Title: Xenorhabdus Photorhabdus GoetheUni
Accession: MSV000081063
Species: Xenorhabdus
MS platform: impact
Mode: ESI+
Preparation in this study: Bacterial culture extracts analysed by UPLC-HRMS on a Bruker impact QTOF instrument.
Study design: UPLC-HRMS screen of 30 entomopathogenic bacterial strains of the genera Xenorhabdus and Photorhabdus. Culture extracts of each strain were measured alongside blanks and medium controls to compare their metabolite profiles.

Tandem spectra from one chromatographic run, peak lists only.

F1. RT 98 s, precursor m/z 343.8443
110.0698 1000; 129.0994 342
198.1491 258; 120.0792 160
284.1346 156; 244.1652 128
288.1509 128; 155.0818 100
217.1335 92; 240.1289 89
226.1434 86; 175.0958 82
147.1089 80; 322.8441 80
248.1518 77; 109.0980 76
266.1593 76; 148.1146 70
166.1324 67; 130.0477 65
317.0912 64; 274.1566 62

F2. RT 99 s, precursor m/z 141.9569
115.0525 1000; 117.0556 609
118.0635 461; 116.0592 227
118.9425 133; 126.9603 86
127.0582 83; 97.0253 76
114.0281 76; 97.9676 66
98.9697 60; 108.9501 60
140.1090 60; 126.0441 59
128.0815 59; 95.9704 56
114.9655 52; 128.0583 51
99.9521 48; 130.0455 48
129.0527 46; 101.0303 45

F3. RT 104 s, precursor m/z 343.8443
110.0693 1000; 244.1656 260
198.1498 180; 120.0796 142
284.1377 111; 155.0831 106
129.1016 105; 111.0718 105
130.0635 98; 130.0847 95
240.1264 94; 147.1108 86
226.1439 85; 288.1520 85
266.1622 74; 167.9945 62
102.0533 58; 217.1324 53
185.0790 51; 175.0140 44
132.0789 42; 249.1283 42

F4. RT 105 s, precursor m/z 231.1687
118.0837 1000; 130.0633 988
145.9286 619; 141.1019 588
181.0965 551; 114.0898 539
95.0835 505; 128.9366 461
144.0777 362; 125.0697 306
169.0956 291; 105.0675 272
117.0588 269; 118.9400 263
160.0956 248; 132.0416 235
146.0982 235; 117.9335 232
118.9638 217; 146.0597 207
146.9726 192; 97.9676 186

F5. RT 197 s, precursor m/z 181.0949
125.0691 1000; 181.0978 881
97.9667 325; 98.0590 183
115.0528 172; 153.1006 121
142.0647 105; 132.0789 96
128.9389 86; 103.0529 81
113.9628 76; 114.0892 74
131.9722 74; 96.9375 72
102.0432 64; 102.9510 56
136.0646 54; 124.0743 50
126.9421 48; 121.0812 45
118.9405 42; 116.9701 41

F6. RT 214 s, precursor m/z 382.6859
244.1654 1000; 196.0601 353
167.0818 351; 259.0741 314
341.6812 264; 217.1337 223
195.0762 214; 102.0530 164
147.1112 144; 245.1682 139
185.0916 133; 382.6861 128
342.1820 121; 129.1013 112
277.0864 110; 245.1280 96
213.0863 92; 178.0506 92
350.6872 77; 130.0847 66
226.1543 65; 231.0792 56

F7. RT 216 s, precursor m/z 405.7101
136.0741 1000; 244.1296 400
129.1003 375; 147.0741 218
119.0469 177; 110.0699 159
147.0425 113; 181.0974 110
120.0789 88; 245.1299 76
240.1343 70; 137.0779 62
244.1634 62; 101.0701 55
391.1961 52; 130.0504 47
130.0848 47; 239.1499 46
167.0821 44; 304.1677 42
202.0838 40; 227.1025 40

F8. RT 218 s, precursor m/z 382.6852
244.1649 1000; 167.0813 387
259.0742 330; 341.6812 309
196.0601 271; 195.0762 260
217.1328 244; 147.1116 179
382.6846 150; 185.0918 147
342.1830 143; 102.0535 142
129.1008 140; 277.0847 132
245.1679 131; 226.1548 126
178.0491 97; 245.1275 90
373.6802 81; 213.0864 75
350.6870 72; 130.0851 62

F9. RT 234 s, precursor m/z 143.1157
128.0484 1000; 129.0436 402
115.0516 270; 117.0697 243
116.0498 232; 117.0557 232
102.0322 170; 127.0407 166
116.1439 147; 105.0434 143
112.0874 143; 101.9460 131
136.9559 131; 126.9649 100
137.9666 96; 101.0358 66
95.9860 54; 98.0621 39

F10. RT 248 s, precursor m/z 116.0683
103.0536 1000; 95.0466 822
113.1067 511; 96.0437 267

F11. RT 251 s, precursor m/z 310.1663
244.1654 1000; 104.0511 829
217.1334 315; 147.1121 244
129.1009 195; 120.0793 172
245.1676 131; 130.0849 120
245.1489 115; 245.1298 113
226.1546 93; 251.1209 59
101.1058 58; 300.1705 51
279.1154 51; 105.0528 46
286.1658 45; 130.0482 41
116.0693 40; 246.1334 36
206.0994 31

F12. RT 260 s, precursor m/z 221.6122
164.0930 1000; 120.0792 632
103.0523 119; 165.0953 68
121.0824 52

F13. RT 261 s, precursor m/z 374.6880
244.1651 1000; 167.0813 679
233.0950 342; 185.0919 327
217.1333 209; 147.1115 166
245.1490 116; 245.1679 115
104.0511 106; 215.0847 102
102.0530 97; 245.1283 97
226.1548 93; 129.1010 93
168.0847 54; 130.0851 52
243.0794 51; 261.0903 45
340.1326 39; 120.0794 38
218.1364 33

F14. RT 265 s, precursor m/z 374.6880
244.1652 1000; 167.0814 672
233.0952 377; 185.0921 348
217.1330 223; 147.1116 188
245.1490 146; 129.1007 140
215.0844 130; 245.1680 120
245.1297 116; 104.0510 107
102.0530 90; 226.1546 83
130.0850 81; 243.0794 63
168.0839 55; 120.0792 52
234.0981 38; 261.0903 37
340.1323 35; 140.0683 33

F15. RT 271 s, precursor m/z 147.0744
118.0638 1000; 117.0553 849
143.0692 210; 130.0603 162
103.0518 154; 119.0661 154
127.0518 143; 131.0488 143
101.0776 129; 117.0738 114
131.0693 114; 132.0771 103
145.0828 85; 113.9624 81
130.0815 70; 117.0342 48
108.0400 44; 116.0563 33

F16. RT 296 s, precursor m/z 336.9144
120.0797 1000; 116.0711 835
201.1235 770; 129.1022 735
229.1534 712; 331.2426 560
183.1497 547; 212.1021 537
215.1375 453; 217.1324 356
234.1346 327; 223.1569 317
143.1190 307; 156.1013 256
225.1254 233; 326.1698 233
329.3878 233; 144.0431 230
335.3937 230; 138.0656 220
164.0920 214; 176.1285 214

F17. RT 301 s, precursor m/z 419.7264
230.1132 1000; 337.2228 267
365.2177 224; 155.0802 139
213.0866 115; 217.1330 109
399.2019 109; 183.1488 102
231.1163 96; 245.1278 85
252.1340 82; 133.0593 52
338.2258 46; 366.2211 44
240.1701 36

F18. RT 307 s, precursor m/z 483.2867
215.1386 1000; 211.1437 102
216.1414 101; 316.1864 93
474.2813 91; 183.1492 81
417.7400 61; 483.2858 57
308.1959 45; 474.7820 40
376.2208 34; 367.2156 30

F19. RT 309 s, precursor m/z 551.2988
326.2068 1000; 437.7364 206
200.1389 183; 327.2098 156
228.1339 102; 229.1541 95
215.1385 84; 438.2375 69
551.2998 52; 360.1907 48
325.1873 42

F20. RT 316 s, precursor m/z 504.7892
230.1131 1000; 116.0687 132
231.1166 94; 229.0965 77
213.0870 72; 229.1554 72
244.1288 61; 339.2017 58
173.1278 55; 504.7898 54
468.2436 37; 201.1237 33
101.0693 33; 226.1202 30
501.2917 30; 329.1807 30

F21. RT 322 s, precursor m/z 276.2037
144.0796 1000; 276.2047 959
129.1010 780; 161.1060 616
120.0788 398; 270.8625 351
274.1898 233; 272.1218 207
130.0860 175; 145.0835 166
265.1870 151; 110.0685 114
141.1031 113; 257.1974 111
166.0861 106; 216.1040 100
235.1021 100; 242.1804 97
116.0692 96; 130.0626 96
252.1912 94; 235.1729 92

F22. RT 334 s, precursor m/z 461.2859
229.1543 1000; 116.0691 778
120.0784 499; 129.1000 432
110.0690 411; 251.1493 376
169.1340 373; 183.1482 336
360.1926 302; 197.1252 295
223.1555 283; 263.1393 278
244.1271 254; 244.1671 232
211.1423 213; 230.1544 211
217.1314 197; 199.1812 192
215.1366 182; 147.0742 178
147.1107 173; 126.0543 141

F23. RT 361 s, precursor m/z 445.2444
235.1439 1000; 136.0743 976
229.1542 891; 383.2287 859
263.1385 483; 399.2023 409
245.1282 359; 217.1334 294
286.1758 246; 155.0804 192
384.2317 167; 314.1785 127
236.1466 108; 400.2057 92
230.1579 85; 360.1924 83
264.1414 67; 137.0770 66
379.6968 56; 127.0854 53
287.1793 52; 246.1310 49

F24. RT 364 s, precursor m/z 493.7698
116.0690 1000; 235.1443 284
337.2232 231; 263.1396 225
136.0744 219; 365.2182 216
229.1548 204; 480.2806 122
399.2036 120; 245.1275 113
155.0799 94; 379.6967 80
360.1902 73; 383.2289 66
217.1329 64; 183.1489 62
366.2219 62; 252.1332 60
422.2413 59; 199.1448 52
215.1371 47; 117.0741 45

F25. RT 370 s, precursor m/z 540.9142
540.9158 1000; 360.9474 127
129.1007 100; 244.1289 82
116.0690 71; 229.1533 70
326.2068 68; 361.2799 66
215.1389 55; 531.9085 31
385.2941 30; 342.1819 23
183.1490 23; 532.4048 21
413.8024 21; 136.0751 20
245.1149 20; 211.1435 20
355.2738 19; 530.8849 17
538.2834 17; 532.9059 17

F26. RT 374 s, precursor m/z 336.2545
120.0786 1000; 129.1009 547
199.1446 478; 132.1003 467
183.1306 391; 323.2257 331
212.1276 313; 171.1494 308
184.1329 271; 169.1316 237
121.0835 214; 325.1403 212
279.1704 202; 294.1807 202
116.0657 175; 144.0790 163
192.1034 163; 133.1030 161
190.1233 156; 229.1528 156
333.1519 156; 232.1332 152

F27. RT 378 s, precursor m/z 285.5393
129.1010 1000; 283.1418 442
228.1365 266; 120.0779 229
109.0994 203; 282.2799 197
134.0945 174; 144.0789 174
159.0425 174; 255.9376 172
251.1466 148; 242.1727 140
281.2158 140; 134.0555 132
97.0990 130; 163.1485 130
278.2066 128; 279.8578 124
277.2020 122; 203.1494 120
111.0755 118; 107.0823 114

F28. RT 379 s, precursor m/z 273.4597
129.1009 1000; 252.2321 326
97.0988 234; 257.1977 195
270.2425 121; 264.8579 117
253.2353 115; 95.0844 106
95.0586 92; 214.1273 85
197.1026 81; 249.1828 80

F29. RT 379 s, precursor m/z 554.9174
230.1131 1000; 116.0692 672
554.9166 415; 459.2645 326
360.1928 258; 229.1530 246
459.7670 219; 326.2093 196
211.1420 165; 245.1130 156
442.2688 146; 401.7342 140
171.1515 132; 215.1379 130
383.2307 106; 337.2231 102
129.1008 102; 200.1407 98
370.2801 96; 117.0725 91
199.1452 90; 213.0861 88

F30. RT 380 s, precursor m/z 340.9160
166.0862 1000; 120.0787 904
116.0686 723; 270.9609 705
155.0800 546; 229.1528 424
183.1486 384; 129.1009 373
284.1399 365; 148.0744 347
130.0629 343; 209.0923 317
142.1225 314; 321.2462 281
254.1865 277; 206.1174 266
276.2059 258; 110.0693 247
182.0912 247; 107.0474 236
325.1393 236; 338.9529 236

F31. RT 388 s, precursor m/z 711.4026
344.1808 1000; 227.1022 261
496.3134 229; 345.1849 192
583.3229 161; 230.1130 129
397.2452 114; 245.1141 110
497.3164 80; 199.1072 76
244.1294 59; 711.4020 48
229.1546 48; 472.2407 46
326.2077 45; 242.1484 42
298.1776 41; 345.7120 40
398.2459 38; 475.7893 37
120.0800 37; 346.1866 37

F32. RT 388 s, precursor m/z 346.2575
226.1426 1000; 198.1486 688
129.1016 382; 227.1471 274
276.2060 146; 199.1519 125
116.0682 76; 335.8527 75
305.2032 72; 313.2770 72
232.1316 71; 186.1461 68
343.2433 68; 331.7198 67
341.4117 67; 342.9657 67
144.0794 63; 339.2559 63
118.0640 62; 151.0469 62
279.2034 60; 324.1994 60

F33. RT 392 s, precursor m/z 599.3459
473.2759 1000; 229.1536 357
474.2765 284; 230.1130 275
116.0699 260; 360.1939 209
567.9263 124; 326.2067 121
573.3444 108; 376.2221 107
411.7388 107; 244.1288 106
526.8959 106; 378.9529 97
120.0782 89; 597.7979 86
331.1609 84; 132.1000 79
215.1400 78; 356.2196 77
361.1969 77; 496.3150 68

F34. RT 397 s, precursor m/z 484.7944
229.1549 1000; 116.0695 861
297.1862 820; 132.1000 785
345.7149 702; 297.6851 569
215.1384 490; 342.1787 463
120.0787 448; 441.2943 416
144.0791 381; 298.1771 375
129.1006 363; 244.1297 363
482.2823 336; 379.2864 301
473.2764 298; 142.0835 280
395.2626 277; 183.1501 262
482.2494 260; 136.0731 257

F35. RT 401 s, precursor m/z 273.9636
129.1010 1000; 144.0795 890
273.9646 543; 249.1584 496
271.1155 356; 120.0794 351
252.2318 340; 204.1378 216
165.1042 205; 148.0750 204
197.1033 199; 147.0902 172
159.0918 150; 95.0836 146
269.8559 131; 130.0633 130
121.0807 127; 235.2067 127
130.1044 125; 145.0819 123
222.1570 121; 271.1446 120

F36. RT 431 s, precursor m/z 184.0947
97.9663 1000; 115.0538 705
128.9365 461; 113.9622 456
100.9317 369; 118.9404 355
98.9597 336; 134.9541 281
101.9471 277; 144.0790 203
135.9424 194; 130.9418 184
145.9383 184; 99.9685 180
116.9694 175; 113.9401 171
97.0091 166; 115.9344 166
159.0293 166; 168.0640 166
128.9763 161; 176.9833 161

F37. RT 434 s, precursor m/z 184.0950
97.9676 1000; 128.9358 649
101.9484 457; 115.0530 412
100.9290 371; 97.0459 355
126.9649 314; 113.9642 302
116.9708 282; 128.9514 233
98.9699 216; 168.0670 196
142.0645 192; 143.0682 188
101.9304 180; 130.0738 180
122.0834 167; 114.9457 159
169.0570 159; 129.0529 155
155.0721 155; 181.0991 155

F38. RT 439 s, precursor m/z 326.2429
144.0793 1000; 159.0439 704
129.1035 636; 215.1054 571
155.1170 424; 143.0719 404
146.0577 339; 197.0990 331
232.1333 325; 100.0744 319
116.0713 316; 130.0641 308
142.0971 302; 105.0683 297
185.1665 285; 258.1556 260
114.0894 234; 163.0367 234
167.0668 234; 158.0828 232
237.1315 203; 222.1637 195

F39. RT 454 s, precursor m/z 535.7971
229.1547 1000; 133.0836 191
490.2674 174; 527.2842 140
230.1545 139; 116.0692 119
167.0810 117; 250.1445 94
309.1460 85; 212.1030 80
302.1779 74; 473.2407 70
302.6788 67; 422.2174 62
431.2238 58; 183.1227 58
399.2133 56; 432.2344 53
527.7856 50; 449.2381 50
213.1242 48; 440.2437 48

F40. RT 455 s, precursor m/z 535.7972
229.1545 1000; 490.2663 224
133.0843 157; 116.0703 153
302.1786 153; 183.1471 134
230.1564 131; 167.0800 125
309.1489 122; 129.0997 85
513.2874 83; 473.2420 68
527.2839 68; 432.2131 66
421.7230 65; 124.0793 65
364.7017 62; 448.2438 58
449.2359 57; 399.2125 56
250.1443 55; 470.2479 53

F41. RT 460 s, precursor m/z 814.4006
229.1541 1000; 440.2504 810
212.1023 296; 245.1118 210
542.2591 175; 814.4056 171
441.2518 167; 230.1569 107
647.3008 84; 805.8896 81
183.1489 70; 534.2178 70
184.1084 68; 354.1646 66
543.2623 63; 244.1293 62
343.1919 62; 423.2229 57
526.8989 55; 553.3383 53
227.0820 53; 116.0685 44

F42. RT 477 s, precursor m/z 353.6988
144.0796 1000; 215.1058 290
159.0437 276; 225.1241 255
130.0642 195; 232.1326 171
149.0589 126; 142.0964 112
139.0845 111; 100.0747 111
173.0602 101; 217.1290 100
172.1084 94; 145.0832 80
114.0911 74; 216.1109 74
233.1156 68; 154.0970 65
113.0702 62; 157.0975 62
103.0534 62; 140.0691 62

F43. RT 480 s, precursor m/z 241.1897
120.0780 1000; 209.0589 874
152.0623 846; 154.0733 715
153.0676 416; 98.0589 407
130.0626 326; 109.0979 303
103.0526 271; 95.0856 267
157.0865 244; 105.0678 235
172.1108 217; 144.0796 213
129.1008 204; 226.2567 204
116.9484 181; 147.0906 167
113.9608 163; 181.0650 163
107.9669 158; 156.8952 145

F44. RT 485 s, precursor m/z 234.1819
159.0440 1000; 130.0634 543
103.0521 439; 118.0616 344
95.0846 339; 215.1037 339
199.1197 308; 134.0972 285
176.0731 276; 195.0712 235
189.9977 231; 108.0763 217
104.0595 213; 117.0546 213
140.0688 213; 184.0804 208
114.0914 204; 107.0504 190
131.0469 181; 146.0738 181
148.9902 181; 157.9646 181

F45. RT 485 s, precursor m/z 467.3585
142.0841 1000; 124.0793 819
114.0904 778; 102.0649 584
116.0675 510; 133.0837 497
145.0786 477; 245.1261 450
189.0675 423; 188.1097 396
194.1147 362; 402.0103 362
111.0718 356; 195.7776 342
185.0774 335; 153.0997 329
242.1590 329; 171.0994 322
428.0830 322; 464.0029 322
104.0584 315; 343.2361 309

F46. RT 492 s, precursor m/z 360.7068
144.0795 1000; 159.0440 313
215.1062 304; 225.1236 165
172.1080 156; 232.1321 139
142.0957 136; 217.1289 116
200.1030 87; 145.0830 87
173.0587 82; 149.0583 82
139.0848 77; 233.1175 69
133.0637 66; 131.0475 64
216.1102 63; 158.0806 62
197.0948 61; 272.1748 60
250.1432 60; 241.1537 59

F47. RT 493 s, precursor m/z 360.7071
144.0794 1000; 360.7075 948
225.1233 390; 215.1063 350
272.1753 271; 159.0438 191
232.1329 170; 217.1287 148
172.1079 109; 233.1165 106
145.0829 100; 200.1028 97
267.1609 92; 142.0956 86
250.1439 80; 300.2018 75
161.1074 71; 199.1185 59
216.1140 50; 158.0810 47
159.0915 46; 139.0849 44

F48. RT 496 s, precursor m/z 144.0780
115.0527 1000; 144.0790 728
117.0569 434; 112.0843 250
116.0558 183; 127.0506 170
103.0522 152; 142.0660 96
118.9422 91; 118.0595 89
102.9555 84; 130.0600 79
141.1118 79; 100.9434 71
101.0360 60; 129.0648 60
103.9563 55; 128.0528 52
119.9690 50; 128.9450 50
141.0574 44; 114.9974 34

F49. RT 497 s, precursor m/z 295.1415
144.0794 1000; 145.0840 924
155.0575 152; 295.1396 151
117.0687 149; 118.0738 111
119.0853 108; 225.0337 99
105.0675 96; 226.9550 82
112.0807 80; 143.0706 73
120.0795 69; 121.0486 61
205.0032 61; 174.0678 59
281.0643 59; 95.0829 58
142.9772 58; 283.0945 58
129.0965 56; 141.1107 56

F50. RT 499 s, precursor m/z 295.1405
144.0791 1000; 145.0824 723
295.1413 184; 146.0865 77
143.0712 74; 117.0675 64
130.0635 62; 227.0497 45
209.0371 39; 118.0708 32

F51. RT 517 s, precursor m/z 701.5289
142.0850 1000; 114.0898 512
255.1700 279; 354.2748 266
467.3584 208; 196.1329 91
241.1906 84; 143.0883 73
468.3620 59; 355.2777 54
580.4426 47; 256.1739 39
100.1100 39; 340.2595 34
115.0932 30

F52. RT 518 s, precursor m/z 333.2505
326.2437 1000; 142.0851 934
174.0554 853; 276.7110 743
220.1672 596; 114.0906 423
105.0682 371; 184.1324 268
150.1259 261; 302.2324 257
185.1664 246; 212.1294 243
213.1609 235; 175.0562 198
327.2383 195; 233.1147 184
99.1127 180; 299.1478 180
107.9669 177; 208.1492 177
246.8648 169; 223.1434 162

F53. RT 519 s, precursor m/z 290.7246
114.0900 1000; 100.1101 440
142.0857 356; 144.0797 233
196.1307 127; 115.0932 70
164.1451 70; 255.1697 66
101.1133 62; 130.0628 50
288.2894 47; 143.0879 46
210.1504 44; 107.0875 39
107.1011 34; 95.0842 31

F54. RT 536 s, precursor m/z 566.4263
133.0848 1000; 437.1923 782
124.0789 526; 177.1117 515
131.0874 416; 102.0654 358
109.0742 293; 103.0733 211
142.0851 186; 147.0999 167
146.0921 159; 340.2586 156
235.1531 144; 155.0979 122
116.0811 119; 221.1343 119
138.0965 112; 453.3428 112
101.0580 108; 144.0774 108
157.0838 101; 196.1305 97

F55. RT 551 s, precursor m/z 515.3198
327.2275 1000; 515.3229 248
328.2302 243; 226.1433 108
95.0476 86; 132.1004 78
144.0790 77; 326.2226 60
244.1546 52; 198.1492 42
180.1380 38; 133.0849 31
177.1132 30

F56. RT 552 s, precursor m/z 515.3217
327.2273 1000; 515.3215 276
328.2304 151; 226.1441 131
144.0796 90; 95.0475 69
326.2189 58; 198.1485 46
133.0855 37; 132.0997 36
138.1264 35

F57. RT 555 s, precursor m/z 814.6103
142.0852 1000; 114.0898 408
354.2750 297; 467.3590 284
255.1707 274; 580.4420 158
196.1332 123; 241.1909 111
468.3618 92; 143.0886 70
355.2776 62; 581.4465 61
340.2592 48; 693.5274 39
227.1750 35; 256.1731 31

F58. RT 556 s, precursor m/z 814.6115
142.0850 1000; 114.0896 413
354.2746 403; 467.3585 362
255.1699 310; 580.4427 166
241.1908 144; 196.1325 113
468.3618 91; 355.2779 78
143.0883 77; 581.4456 62
693.5267 43; 256.1730 38
340.2589 35; 100.1101 32

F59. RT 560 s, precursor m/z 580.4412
142.0848 1000; 133.0845 836
147.1005 404; 177.1124 404
196.1326 393; 114.0897 378
580.4434 322; 131.0872 278
109.0735 265; 103.0736 251
153.1015 239; 102.0657 223
255.1697 218; 101.0572 213
129.0880 201; 241.1896 168
182.1224 163; 354.2757 157
146.0893 153; 191.1285 150
124.0797 137; 160.1091 136

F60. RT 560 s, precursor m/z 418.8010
119.0840 1000; 100.1108 526
149.0220 430; 114.0898 303
142.0852 206; 135.0786 95
107.0845 53; 357.0136 48
415.3010 40; 129.0526 39
101.1151 37; 104.0595 36
120.0888 33; 117.0544 32
150.0219 31; 186.9940 31
121.0956 30; 167.0525 30
